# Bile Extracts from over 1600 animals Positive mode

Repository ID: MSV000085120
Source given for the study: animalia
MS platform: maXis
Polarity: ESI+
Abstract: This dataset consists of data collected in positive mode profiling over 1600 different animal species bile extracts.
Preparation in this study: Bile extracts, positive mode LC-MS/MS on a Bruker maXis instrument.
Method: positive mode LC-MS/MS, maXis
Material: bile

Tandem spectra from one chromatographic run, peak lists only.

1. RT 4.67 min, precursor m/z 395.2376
strong (>30%): 152.060 173.115 176.143 262.180 277.232 295.154 323.272 330.252 332.251 333.209 350.269 351.266 361.240 364.239 376.212 393.198 393.224 393.276

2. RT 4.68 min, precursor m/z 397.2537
strong (>30%): 395.238 397.254
medium (5-30%): 97.070 109.103 136.114 143.080 163.108 165.138 171.114 209.120 287.129 319.233 320.228 332.218 395.149 395.288
weak (<5%): 185.107 289.133

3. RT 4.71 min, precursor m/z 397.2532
strong (>30%): 395.240 397.252
medium (5-30%): 151.119 165.129 173.122 179.121 205.130 209.076 275.161 275.196 320.243 363.204 363.230 365.194 365.249 365.280 366.256 395.286

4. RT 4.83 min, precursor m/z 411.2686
strong (>30%): 223.096 409.226 409.247 411.269
medium (5-30%): 100.077 131.084 179.069 201.127 207.135 223.060 225.115 225.149 229.082 239.150 275.199 280.174 363.204 366.240

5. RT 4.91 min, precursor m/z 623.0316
strong (>30%): 477.989 540.004 558.017 623.035
medium (5-30%): 269.939 289.938 331.952 351.959 353.953 393.969 395.969 413.976 415.969 455.990 457.980 475.996 541.008 559.018

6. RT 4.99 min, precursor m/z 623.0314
strong (>30%): 477.988 540.006 623.030
medium (5-30%): 125.993 289.944 331.955 351.967 352.940 353.958 373.962 393.973 413.975 415.973 455.989 457.986 475.994 541.009 558.010

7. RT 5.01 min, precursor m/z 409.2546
strong (>30%): 409.253
medium (5-30%): 223.096 281.131 299.146 407.241
weak (<5%): 107.090 139.070 167.023 209.166 220.140 247.091 269.136 297.158 300.146 363.218 376.258 391.239 407.211

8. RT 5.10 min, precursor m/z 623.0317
strong (>30%): 477.990 540.004 623.032
medium (5-30%): 289.943 311.216 331.951 333.951 337.235 351.960 373.959 393.973 413.976 415.971 455.988 457.985 475.993 541.011 558.017

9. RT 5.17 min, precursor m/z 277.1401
strong (>30%): 277.140
medium (5-30%): 105.074 109.055 109.099 131.077 133.080 133.099 135.112 149.096 149.133 159.107 161.141 163.108 169.109 173.122 187.136 197.105 219.059

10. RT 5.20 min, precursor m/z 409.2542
strong (>30%): 409.255
medium (5-30%): 269.136 407.236
weak (<5%): 113.062 121.070 149.041 152.056 161.105 194.110 224.112 281.145 283.139 295.147 309.171 336.260 362.257 365.223 375.280

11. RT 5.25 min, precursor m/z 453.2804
strong (>30%): 453.281
medium (5-30%): 269.132 353.189 451.262
weak (<5%): 107.097 145.105 181.085 239.112 239.130 270.137 275.126 323.148 352.176 353.119 354.191 409.244 450.308 451.354

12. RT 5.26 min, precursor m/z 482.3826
strong (>30%): 482.380
medium (5-30%): 123.117 137.072 140.140 141.152 158.117 186.155 203.132 209.087 340.246 377.254 439.226 453.246 479.291 480.379
weak (<5%): 242.278 283.161 363.201

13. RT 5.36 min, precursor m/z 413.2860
strong (>30%): 119.088 411.268
medium (5-30%): 102.093 107.089 135.082 135.113 137.066 149.135 156.141 173.098 175.110 193.113 210.149 245.035 256.188 263.202 293.207 367.209

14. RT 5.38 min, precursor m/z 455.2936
strong (>30%): 453.278 455.297
medium (5-30%): 107.053 107.089 135.119 173.121 186.128 190.102 260.163 265.104 293.213 353.190 413.184 431.282 432.264 435.275 437.289 453.355

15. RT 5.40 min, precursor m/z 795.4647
strong (>30%): 437.193
medium (5-30%): 379.241 381.257 382.268 411.271 425.287 438.196 439.209
weak (<5%): 367.245 380.250 395.244 397.255 409.254 413.295 423.271 437.058 439.262 441.286

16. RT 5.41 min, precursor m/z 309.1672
strong (>30%): 309.167
medium (5-30%): 105.076 107.091 108.081 109.069 117.068 119.089 121.106 135.122 136.115 147.126 149.096 159.121 161.091 209.120 238.149 277.193 291.188

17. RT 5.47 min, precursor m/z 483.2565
strong (>30%): 483.255
medium (5-30%): 481.316
weak (<5%): 145.100 163.112 177.133 184.079 199.136 207.146 223.096 239.135 267.126 273.167 277.213 295.151 365.283 451.247 480.383 481.275

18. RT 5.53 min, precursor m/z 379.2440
strong (>30%): 379.243
medium (5-30%): 95.088 107.085 121.104 131.078 147.123 149.135 155.061 164.102 189.131 192.139 201.086 249.073 279.144 290.214 377.213 377.281 377.319

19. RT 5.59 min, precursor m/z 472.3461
strong (>30%): 152.056
medium (5-30%): 103.077 105.084 124.079 135.083 137.053 151.061 173.090 186.098 193.127 240.276 259.134 359.249 373.231 469.279 469.330 470.285 472.342

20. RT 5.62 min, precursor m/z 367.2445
strong (>30%): 294.278
medium (5-30%): 295.283 365.193 365.230 367.245
weak (<5%): 109.099 119.090 121.068 145.103 151.078 157.095 179.149 245.186 261.188 293.294 296.290 318.237 323.266

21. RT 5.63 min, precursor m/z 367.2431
strong (>30%): 294.278 365.227 367.243
medium (5-30%): 95.090 137.097 163.108 177.127 213.173 277.210 295.237 295.284 296.282 323.265 365.156
weak (<5%): 185.141 235.121 266.292 275.194

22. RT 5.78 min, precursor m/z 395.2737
strong (>30%): 393.260 395.273
medium (5-30%): 320.293 321.299 322.304 365.193
weak (<5%): 149.097 207.095 251.120 253.122 267.186 292.291 293.170 295.188 309.183 377.232 393.149 393.341

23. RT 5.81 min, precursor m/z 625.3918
strong (>30%): 622.027 623.035 625.392
medium (5-30%): 381.259 475.990 477.990 540.009 623.372
weak (<5%): 309.165 331.950 337.230 353.231 393.971 413.973 415.971 437.274 541.008 558.016

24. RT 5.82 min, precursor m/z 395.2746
strong (>30%): 395.274
medium (5-30%): 293.164 320.290 321.308 365.192 393.255
weak (<5%): 109.101 133.105 163.074 179.098 184.070 189.172 203.141 209.108 321.262 322.298 380.251 393.348

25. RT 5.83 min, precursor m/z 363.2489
strong (>30%): 361.237 363.244
medium (5-30%): 107.086 109.103 123.075 131.085 145.108 151.110 157.100 173.124 176.059 195.062 233.225 246.154 250.254 294.284 318.212 346.298

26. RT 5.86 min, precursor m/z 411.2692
strong (>30%): 409.256 411.272
medium (5-30%): 145.100 151.091 184.079 237.110 361.231 393.220 393.262
weak (<5%): 105.072 137.093 148.088 184.129 223.137 297.166 351.215 362.254 395.357

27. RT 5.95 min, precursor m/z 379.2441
strong (>30%): 377.228 379.244
medium (5-30%): 121.071 121.103 141.070 147.122 164.056 175.104 177.170 183.077 293.282 307.150 307.310 335.184 337.329 363.203 377.168
weak (<5%): 376.325

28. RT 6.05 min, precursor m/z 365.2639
strong (>30%): 363.252 365.261
medium (5-30%): 105.069 117.071 119.091 145.100 147.086 148.125 159.119 162.135 175.146 189.125 264.266 273.213 274.222 293.290 303.221 332.305

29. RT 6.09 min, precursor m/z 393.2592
strong (>30%): 322.310 393.258
medium (5-30%): 323.309 391.244
weak (<5%): 119.089 149.135 161.100 173.101 209.113 319.303 320.295 322.220 324.323 351.282 351.308 351.337 353.203 363.277

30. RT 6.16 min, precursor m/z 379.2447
strong (>30%): 264.270 266.285 296.293 307.310 379.239
medium (5-30%): 253.131 265.272 267.213 267.276 268.269 278.279 280.306 294.279 308.314 337.191 337.319 363.247 377.232

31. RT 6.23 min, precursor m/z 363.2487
strong (>30%): 363.249
medium (5-30%): 97.068 332.224 334.308 361.233
weak (<5%): 109.048 119.088 121.104 149.096 161.050 163.144 165.121 204.104 213.130 234.152 249.128 304.194 322.306

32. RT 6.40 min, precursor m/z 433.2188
strong (>30%): 433.218
medium (5-30%): 121.103 191.109 227.122 333.134
weak (<5%): 135.113 149.084 169.128 185.121 189.128 213.152 275.201 311.299 365.245 389.223 389.318 430.315 430.374

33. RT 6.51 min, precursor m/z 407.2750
strong (>30%): 407.275
medium (5-30%): 223.129 292.299 294.315 295.302 307.187 324.325 335.342
weak (<5%): 207.136 277.138 293.305 306.179 308.189 308.334 322.312 325.328 336.344 365.351

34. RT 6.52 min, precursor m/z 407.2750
strong (>30%): 407.274
medium (5-30%): 223.130 292.299 293.303 294.314 295.301 307.187 324.323 335.340
weak (<5%): 109.104 207.136 277.140 280.300 296.304 306.320 308.189 336.339 365.352

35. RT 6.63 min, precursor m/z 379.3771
strong (>30%): 112.087 377.265
medium (5-30%): 113.090 121.104 147.117 149.021 161.132 177.093 197.136 266.254 266.293 268.298 271.215 322.197 335.348 353.203 363.226 377.233

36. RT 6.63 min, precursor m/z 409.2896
strong (>30%): 292.298 294.311 409.289
medium (5-30%): 184.076 293.302 295.304 324.326 335.342 336.344 365.350 407.274
weak (<5%): 95.087 223.127 278.280 306.314 307.187 308.331 366.346

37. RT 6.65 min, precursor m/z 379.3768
strong (>30%): 112.087 377.245
medium (5-30%): 95.050 109.103 111.065 135.086 157.100 183.116 205.113 264.271 268.307 306.320 307.318 311.184 331.244 349.125 363.220 377.389

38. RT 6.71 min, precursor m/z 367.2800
strong (>30%): 365.263 367.279
medium (5-30%): 223.131 237.145
weak (<5%): 95.086 105.075 109.053 109.105 135.114 149.134 161.111 209.117 224.134 261.069 311.182 319.225 336.338 365.144

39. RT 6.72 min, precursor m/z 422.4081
strong (>30%): 114.093 292.297 294.314 309.313 335.341
medium (5-30%): 99.084 102.094 115.100 293.306 295.316 306.315 310.315 336.333 338.340 379.363 407.282 420.278 422.409

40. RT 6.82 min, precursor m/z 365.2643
strong (>30%): 363.252 365.265
medium (5-30%): 223.129 363.380
weak (<5%): 95.082 109.103 119.088 176.112 177.084 209.100 223.099 224.133 237.137 247.173 293.218 319.232 324.285 363.180

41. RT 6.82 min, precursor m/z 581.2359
strong (>30%): 193.049 293.138 581.233
medium (5-30%): 281.133 294.138 333.125 381.241 481.137 578.368 579.389
weak (<5%): 194.055 222.122 253.130 282.132 295.149 365.265 562.388 578.403

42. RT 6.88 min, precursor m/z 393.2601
strong (>30%): 393.258
medium (5-30%): 149.014 239.119 391.238 391.280 391.395
weak (<5%): 95.083 109.109 121.100 161.099 184.080 277.187 279.158 322.309 337.211 345.251 347.260 360.234

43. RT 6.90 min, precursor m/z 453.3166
strong (>30%): 453.314
medium (5-30%): 435.311 451.316
weak (<5%): 105.072 111.120 171.121 189.108 223.132 239.122 254.155 279.197 335.215 351.215 407.279 421.250 435.212 436.307 450.311

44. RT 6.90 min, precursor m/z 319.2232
strong (>30%): 319.220
medium (5-30%): 105.074 119.084 121.105 123.120 131.078 133.100 145.105 151.107 161.126 182.147 199.139 201.166 293.221
weak (<5%): 145.068 177.129 185.110 291.194

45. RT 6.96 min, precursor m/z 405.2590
strong (>30%): 405.259
medium (5-30%): 131.088 149.024 184.077 264.272 359.212 403.241
weak (<5%): 109.101 115.076 135.082 175.150 213.159 223.132 291.156 330.263 358.277 389.269 403.402

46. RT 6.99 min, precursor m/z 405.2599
strong (>30%): 405.260
medium (5-30%): 131.087 184.074 292.307 403.246 403.316
weak (<5%): 97.086 121.094 133.101 149.027 161.092 176.154 199.146 255.223 358.246 358.279 359.211 403.401

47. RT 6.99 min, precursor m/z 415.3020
strong (>30%): 415.302
medium (5-30%): 221.156
weak (<5%): 95.086 121.102 133.098 139.078 147.112 175.146 184.073 201.163 246.168 248.169 265.143 303.235 304.230 305.223 331.219 413.321

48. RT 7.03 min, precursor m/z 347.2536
strong (>30%): 347.254
medium (5-30%): 105.071 109.103 119.087 121.102 133.106 147.119 149.115 246.139 313.212 327.159 331.224 345.235
weak (<5%): 135.084 137.096 147.076 183.116 223.046

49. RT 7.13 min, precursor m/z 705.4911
strong (>30%): 184.074 365.265 705.489
medium (5-30%): 185.080 363.249 366.266 367.277 375.249 377.262 379.277 703.471
weak (<5%): 347.254 353.230 353.264 371.256 373.224 409.256 702.471

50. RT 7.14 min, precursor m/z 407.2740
strong (>30%): 407.275
medium (5-30%): 184.077 294.307 405.272 405.406
weak (<5%): 109.105 135.119 251.132 251.165 264.251 264.274 292.300 309.194 332.225 343.237 360.257 361.235 389.270

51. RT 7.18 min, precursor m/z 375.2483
strong (>30%): 109.111 111.045 123.057 131.083 218.153 225.110 234.236 345.236 358.349 373.227

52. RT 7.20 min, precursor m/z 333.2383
strong (>30%): 95.075 95.092 105.074 106.066 107.080 108.089 109.108 111.117 117.093 121.093 123.075 123.123 177.152 223.187 243.171 257.250 275.260 313.269

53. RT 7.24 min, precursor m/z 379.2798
strong (>30%): 377.262 379.281
medium (5-30%): 339.222
weak (<5%): 95.087 107.084 109.073 111.026 126.071 149.134 172.125 207.176 209.110 254.287 264.269 291.132 307.295 335.246 377.388

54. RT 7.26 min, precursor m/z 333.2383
strong (>30%): 333.236
medium (5-30%): 95.089 103.053 105.068 109.106 117.072 119.095 122.065 131.085 145.103 147.120 156.107 201.129 214.166 221.189 331.199
weak (<5%): 135.072 149.130

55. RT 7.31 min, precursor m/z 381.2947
strong (>30%): 379.280
medium (5-30%): 381.295

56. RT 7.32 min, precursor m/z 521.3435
strong (>30%): 521.343
medium (5-30%): 211.096 252.169 519.333
weak (<5%): 105.071 111.084 126.069 135.117 140.083 192.114 212.090 220.145 224.146 267.117 311.262 312.267 313.274 518.390

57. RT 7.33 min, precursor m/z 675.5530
strong (>30%): 349.270
medium (5-30%): 345.239 346.243 347.253 350.272 379.279
weak (<5%): 109.099 184.074 321.235 348.259 351.271 375.253 380.284 381.279 381.302 673.429

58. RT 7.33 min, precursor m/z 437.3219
strong (>30%): 437.319
medium (5-30%): 107.089 149.127 178.127 184.069 209.110 223.128 279.188 294.311 307.185 324.277 333.240 403.232 407.269 420.379 421.287 435.261 435.316

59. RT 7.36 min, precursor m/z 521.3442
strong (>30%): 521.343
medium (5-30%): 211.090 519.334
weak (<5%): 107.077 109.102 121.107 139.075 184.076 206.089 210.109 220.144 252.173 267.122 279.155 311.236 518.381 519.424 519.474

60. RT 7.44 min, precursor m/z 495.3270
strong (>30%): 495.326
medium (5-30%): 97.061 139.077 147.111 165.086 183.060 184.072 209.112 285.239 413.325 492.312 493.315 493.341
weak (<5%): 125.097 237.106 237.155 277.209 313.258

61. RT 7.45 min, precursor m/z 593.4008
strong (>30%): 593.402
medium (5-30%): 239.124 591.386
weak (<5%): 161.136 240.131 269.134 283.121 295.150 307.189 321.249 323.220 331.217 337.272 347.250 377.257 590.376 590.418 590.537

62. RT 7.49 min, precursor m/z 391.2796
strong (>30%): 391.279
medium (5-30%): 223.130
weak (<5%): 113.040 135.082 135.116 224.136 249.152 263.164 291.190 307.186 345.223 347.225 347.254 348.248 349.269 363.250 389.193 389.268

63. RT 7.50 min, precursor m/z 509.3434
strong (>30%): 197.077 509.343
medium (5-30%): 198.083 229.148 256.266 313.274 314.283 507.339
weak (<5%): 95.085 109.070 109.102 135.115 211.094 257.250 283.257 319.230 363.256 506.365

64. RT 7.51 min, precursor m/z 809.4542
strong (>30%): 809.455
medium (5-30%): 184.074
weak (<5%): 125.001 184.031 347.256 391.264 453.317 481.301 481.348 482.345 483.330 485.320 487.337 697.343 805.500 805.550 806.519 807.516

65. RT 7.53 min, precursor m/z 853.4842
strong (>30%): 853.477
medium (5-30%): 509.345 531.330 851.555 851.593
weak (<5%): 184.073 227.125 391.289 392.277 393.276 481.323 487.345 532.331 849.537 849.587 850.536 850.599 851.501

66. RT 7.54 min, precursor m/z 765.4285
strong (>30%): 765.427
medium (5-30%): 393.294 395.309
weak (<5%): 184.075 213.053 347.248 391.281 392.282 394.298 396.320 407.279 437.311 438.334 439.299 653.302 761.498 762.450 763.482

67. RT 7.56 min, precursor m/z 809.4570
strong (>30%): 184.074 809.453
medium (5-30%): 393.288 395.309 481.350 807.548
weak (<5%): 124.999 169.027 227.126 347.256 391.282 421.297 435.306 437.320 482.343 805.540 806.525 807.412

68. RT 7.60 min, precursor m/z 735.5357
strong (>30%): 735.537
medium (5-30%): 381.259 393.296 437.286 732.507 733.516
weak (<5%): 152.057 184.070 347.257 379.248 382.267 394.298 395.313 396.313 438.291 549.376 691.506 731.512

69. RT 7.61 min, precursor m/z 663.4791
strong (>30%): 663.479
medium (5-30%): 353.231 661.462
weak (<5%): 184.076 277.217 311.259 335.247 336.204 337.197 337.234 347.263 351.220 354.226 393.293 395.298 409.256 660.456 661.583

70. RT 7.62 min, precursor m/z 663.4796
strong (>30%): 663.479
medium (5-30%): 353.227 661.462
weak (<5%): 109.104 184.076 275.200 277.214 335.224 335.257 339.286 347.256 354.227 393.302 394.316 409.247 521.359 659.451 660.452

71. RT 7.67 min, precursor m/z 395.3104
strong (>30%): 393.295 395.309
weak (<5%): 109.098 237.096 237.148 254.268 254.289 347.246 392.935 393.205

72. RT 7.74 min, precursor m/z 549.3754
strong (>30%): 211.095 549.376
medium (5-30%): 267.120 339.290 547.366
weak (<5%): 121.104 135.116 209.079 212.101 220.144 239.084 239.121 245.137 252.170 268.102 340.290 361.278 507.369

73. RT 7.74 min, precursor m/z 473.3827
strong (>30%): 217.145 313.273 455.368
medium (5-30%): 95.088 97.103 107.088 109.105 123.119 125.092 143.109 199.135 218.148 221.226 239.236 257.247 314.278 456.373
weak (<5%): 457.388

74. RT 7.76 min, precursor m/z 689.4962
strong (>30%): 689.497
medium (5-30%): 335.219 349.269 686.473 687.474
weak (<5%): 184.075 211.089 227.131 350.274 353.235 361.270 363.280 377.274 391.239 393.268 437.219 503.333 549.374
